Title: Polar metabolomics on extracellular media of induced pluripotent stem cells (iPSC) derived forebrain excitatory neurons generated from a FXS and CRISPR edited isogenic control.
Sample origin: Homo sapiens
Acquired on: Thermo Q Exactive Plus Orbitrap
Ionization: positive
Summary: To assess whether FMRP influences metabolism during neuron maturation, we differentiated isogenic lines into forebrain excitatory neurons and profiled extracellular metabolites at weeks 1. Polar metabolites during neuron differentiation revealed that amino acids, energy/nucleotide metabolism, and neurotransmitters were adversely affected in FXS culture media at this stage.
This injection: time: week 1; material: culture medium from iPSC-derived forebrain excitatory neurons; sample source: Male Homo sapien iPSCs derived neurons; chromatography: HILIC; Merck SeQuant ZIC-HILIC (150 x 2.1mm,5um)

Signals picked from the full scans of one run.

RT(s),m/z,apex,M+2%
308,218.102,2.1e5,-
308,102.128,1.5e5,-
308,548.296,1.3e5,-
308,105.045,1.1e5,-
308,169.072,1.1e5,-
309,159.113,2.2e5,-
309,129.066,1.3e5,-
309,400.101,1.2e5,-
309,123.067,1.0e5,-
309,180.138,8.4e4,-
309,527.224,7.6e4,-
309,138.091,6.3e4,-
311,136.076,4.0e5,-
311,125.082,1.5e5,-
311,250.093,1.3e5,-
311,204.102,1.2e5,-
311,313.176,1.1e5,-
311,160.097,7.5e4,-
311,99.067,6.7e4,-
311,265.112,5.3e4,-
311,152.057,5.1e4,-
311,106.073,4.2e4,-
312,144.066,4.5e5,-
312,121.078,3.8e5,-
312,139.018,2.6e5,-
312,128.082,1.6e5,-
312,178.086,1.5e5,-
312,274.107,1.3e5,-
312,156.991,1.2e5,-
312,120.056,1.2e5,-
312,170.065,1.0e5,-
312,131.162,1.0e5,-
312,123.092,9.8e4,-
312,446.167,9.1e4,-
312,281.201,8.5e4,-
312,400.244,7.9e4,-
312,284.127,7.1e4,-
312,113.091,6.9e4,-
312,175.119,6.3e4,-
312,196.133,6.2e4,-
312,131.082,5.8e4,-
312,109.101,5.2e4,-
312,196.080,4.5e4,-
314,302.125,1.8e5,-
314,212.084,1.5e5,-
314,180.102,1.4e5,-
314,152.071,1.3e5,-
314,213.123,1.2e5,-
314,110.060,9.7e4,-
314,541.148,9.1e4,-
314,158.081,8.1e4,-
314,179.154,7.7e4,-
314,200.054,7.6e4,-
314,156.981,7.3e4,-
314,164.071,7.0e4,-
314,154.123,6.8e4,-
314,98.097,5.8e4,-
314,134.060,5.7e4,-
314,89.108,5.7e4,-
314,168.102,5.3e4,-
314,200.092,4.5e4,-
315,120.077,2.1e5,-
315,214.144,1.0e5,-
315,100.051,9.4e4,-
315,118.082,9.1e4,-
315,428.275,8.2e4,-
315,170.129,7.8e4,-
315,193.108,7.4e4,-
315,84.045,7.1e4,-
315,259.190,5.9e4,-
315,284.196,5.8e4,-
315,150.091,5.7e4,-
315,138.054,5.3e4,-
315,187.098,4.9e4,-
315,102.066,4.6e4,-
317,175.002,2.2e5,-
317,405.199,8.0e4,-
317,168.113,7.7e4,-
317,117.066,7.3e4,-
317,224.114,7.0e4,-
317,147.055,4.8e4,-
318,128.954,2.0e5,-
318,97.992,1.8e5,-
318,134.071,1.7e5,-
318,138.066,1.7e5,-
318,149.082,1.7e5,-
318,87.056,1.1e5,-
318,188.093,7.2e4,-
318,222.112,7.1e4,-
318,207.101,6.2e4,-
318,423.182,5.7e4,-
318,205.109,5.6e4,-
318,100.040,5.3e4,-
318,250.043,5.1e4,-
318,144.927,4.9e4,-
318,177.139,4.9e4,-
319,168.138,3.5e5,-
319,150.103,1.2e5,-
319,138.043,1.1e5,-
319,151.087,6.7e4,-
319,177.077,6.1e4,-
319,254.175,5.6e4,-
319,203.223,4.5e4,-
321,113.071,4.1e5,-
321,123.040,3.9e5,-
321,244.118,3.8e5,-
321,137.082,2.4e5,-
321,163.098,2.2e5,-
321,109.076,2.0e5,-
321,128.071,1.9e5,-
321,154.097,1.7e5,-
321,114.055,1.5e5,-
321,198.112,1.2e5,-
321,158.118,1.1e5,-
321,126.103,1.1e5,-
321,126.055,1.0e5,-
321,138.103,9.8e4,-
321,177.113,8.0e4,-
321,252.102,7.6e4,-
321,191.093,7.3e4,-
321,181.108,7.0e4,-
321,165.114,6.8e4,-
321,169.076,6.8e4,-
321,216.123,6.7e4,-
321,216.058,6.1e4,-
321,162.103,6.0e4,-
321,192.088,5.9e4,-
321,141.077,5.3e4,-
321,111.067,5.0e4,-
322,132.096,2.9e5,-
322,125.107,2.2e5,-
322,202.180,1.9e5,-
322,145.134,1.8e5,-
322,150.077,1.6e5,-
322,195.121,1.4e5,-
322,148.087,1.3e5,-
322,118.082,1.3e5,-
322,175.098,1.2e5,-
322,178.072,1.1e5,-
322,164.082,1.0e5,-
322,170.092,9.6e4,-
322,141.102,9.2e4,-
322,217.118,8.3e4,-
322,268.140,8.1e4,-
322,174.112,7.9e4,-
322,169.108,7.6e4,-
322,189.113,5.1e4,-
324,174.076,3.4e5,-
324,176.066,3.2e5,-
324,151.098,2.1e5,-
324,87.092,1.4e5,-
324,143.082,1.3e5,-
324,164.093,1.2e5,-
324,210.112,1.2e5,-
324,217.097,8.6e4,-
324,175.087,7.9e4,-
324,186.033,6.7e4,-
324,149.071,5.8e4,-
324,113.082,5.5e4,-
324,116.082,5.4e4,-
324,194.067,5.2e4,-
324,160.076,4.9e4,-
325,156.077,2.9e5,-
325,221.092,1.9e5,-
325,84.081,1.9e5,-
325,212.106,1.5e5,-
325,179.093,1.4e5,-
325,118.091,1.2e5,-
325,142.086,1.1e5,-
325,128.107,9.6e4,-
325,236.124,9.3e4,-
325,299.163,8.9e4,-
325,105.074,6.7e4,-
325,192.065,6.2e4,-
325,167.118,5.8e4,-
325,209.092,5.8e4,-
325,210.079,5.8e4,-
325,128.090,5.4e4,-
325,319.116,4.9e4,-
327,283.070,4.9e5,-
327,144.102,4.7e5,-
327,132.106,3.9e5,-
327,280.121,2.8e5,-
327,370.233,1.7e5,-
327,87.094,1.4e5,-
327,203.081,1.3e5,-
327,127.050,1.2e5,-
327,220.133,1.2e5,-
327,119.049,8.3e4,-
327,326.193,7.0e4,-
327,253.085,6.7e4,-
327,142.097,6.6e4,-
327,146.060,6.1e4,-
327,86.072,5.9e4,-
327,135.066,5.7e4,-
327,388.342,4.7e4,-
328,472.176,3.0e5,-
328,130.086,2.2e5,-
328,521.169,2.2e5,-
328,224.092,2.2e5,-
